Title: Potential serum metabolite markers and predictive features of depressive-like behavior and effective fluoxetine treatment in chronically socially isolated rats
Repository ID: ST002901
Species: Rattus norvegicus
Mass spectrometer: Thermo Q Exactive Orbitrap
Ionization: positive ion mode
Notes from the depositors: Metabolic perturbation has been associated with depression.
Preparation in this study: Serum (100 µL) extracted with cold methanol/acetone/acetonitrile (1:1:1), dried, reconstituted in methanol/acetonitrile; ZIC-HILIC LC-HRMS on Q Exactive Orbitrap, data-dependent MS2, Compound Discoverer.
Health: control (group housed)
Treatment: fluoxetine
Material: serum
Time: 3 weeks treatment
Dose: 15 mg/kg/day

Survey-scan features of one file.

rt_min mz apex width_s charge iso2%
0.22 84.0572 4.3e5 20 - -
0.22 105.0421 3.6e5 21 - -
0.22 83.0564 1.4e5 18 - -
0.22 83.0486 2.1e4 49 - -
0.28 130.0862 3.3e5 21 - -
0.28 83.0714 3.0e4 43 - -
0.40 83.0535 6.2e4 42 - -
0.40 83.0807 4.0e4 36 - -
0.40 133.0631 2.0e4 14 - -
0.46 83.0685 7.5e4 21 - -
0.64 83.0768 2.3e4 18 - -
0.76 158.0961 2.4e4 18 - -
0.82 896.7672 3.9e5 17 1 -
0.88 447.3823 1.4e6 10 1 -
0.88 706.6106 6.0e5 10 1 -
0.88 575.5013 8.7e4 17 - -
0.93 722.6054 1.4e6 10 1 -
0.93 738.6003 1.3e6 10 - -
0.93 303.2310 1.2e6 14 - -
0.93 317.2102 1.1e6 10 - -
0.93 445.3665 1.0e6 10 1 -
0.93 152.0703 8.5e5 14 - -
0.93 671.5739 8.1e5 10 1 -
0.93 319.2258 8.0e5 17 - -
0.93 325.2153 7.8e5 17 - -
0.93 335.2206 7.5e5 10 - -
0.93 119.0853 7.1e5 14 - -
0.93 117.0696 6.2e5 14 - -
0.93 131.0853 5.9e5 10 - -
0.93 872.7665 5.6e5 20 1 -
0.93 315.1945 5.4e5 14 - -
0.93 333.2050 4.8e5 10 - -
0.93 147.1165 4.7e5 14 - -
0.93 105.0697 4.5e5 10 - -
0.93 279.2312 4.4e5 20 - -
0.93 135.1166 4.3e5 10 - -
0.93 175.1478 4.2e5 21 - -
0.93 115.0540 4.1e5 14 - -
0.93 161.1321 3.9e5 10 - -
0.93 165.0907 3.9e5 14 - -
0.93 687.5681 3.8e5 17 - -
0.93 128.0618 3.8e5 17 - -
0.93 133.1009 3.7e5 10 - -
0.93 327.2308 3.7e5 17 - -
0.93 149.0958 3.5e5 10 - -
0.93 121.1009 3.2e5 14 - -
0.93 898.7811 3.1e5 24 1 -
0.93 145.1009 2.9e5 10 - -
0.93 211.1687 2.6e5 17 - -
0.93 109.1010 2.5e5 17 - -
0.93 123.1166 2.3e5 17 - -
0.93 132.0805 2.0e5 10 - -
0.93 151.0750 1.9e5 17 - -
0.93 139.0751 1.6e5 10 - -
0.93 846.7505 1.4e5 17 - -
0.93 83.0681 6.8e4 20 - -
0.99 183.1011 1.6e6 14 - -
0.99 512.4138 1.1e6 17 - -
0.99 169.0855 8.9e5 14 - -
0.99 171.1487 5.0e5 17 - -
0.99 211.1323 4.3e5 32 - -
0.99 235.1685 3.6e5 14 - -
0.99 351.2155 3.5e5 10 - -
0.99 168.1015 3.4e5 10 - -
0.99 123.0802 2.9e5 14 - -
0.99 370.2573 2.7e5 13 - -
0.99 219.1374 2.6e5 17 - -
0.99 197.1167 2.2e5 21 - -
0.99 139.1114 2.2e5 20 - -
0.99 177.0906 2.2e5 14 - -
0.99 151.1114 2.1e5 17 - -
0.99 266.1744 2.0e5 10 - -
0.99 614.4817 1.9e5 17 - -
0.99 253.1427 1.9e5 27 - -
0.99 194.1171 1.9e5 20 - -
0.99 251.1844 1.8e5 20 - -
0.99 141.0695 1.7e5 17 - -
0.99 219.1737 1.7e5 14 - -
0.99 225.1479 1.4e5 20 - -
0.99 200.1640 1.3e5 20 - -
0.99 171.1376 1.3e5 17 - -
0.99 137.0958 1.2e5 20 - -
0.99 328.3200 1.2e5 17 - -
0.99 167.1063 1.2e5 27 - -
0.99 111.0802 9.5e4 17 - -
0.99 115.0751 7.7e4 17 - -
1.05 74.0599 1.5e6 17 - -
1.05 60.0445 1.3e6 13 - -
1.05 104.1067 1.1e6 17 - -
1.05 114.0911 9.6e5 13 - -
1.05 83.0580 8.9e5 13 - -
1.05 84.0572 8.2e5 49 - -
1.05 300.2009 7.8e5 20 - -
1.05 179.1175 7.7e5 20 - -
1.05 83.0628 7.2e5 38 - -
1.05 344.2272 5.8e5 24 - -
1.05 874.7815 5.6e5 20 1 -
1.05 627.5331 4.3e5 20 - -
1.05 848.7655 2.5e5 17 1 -
1.05 125.0958 1.9e5 24 - -
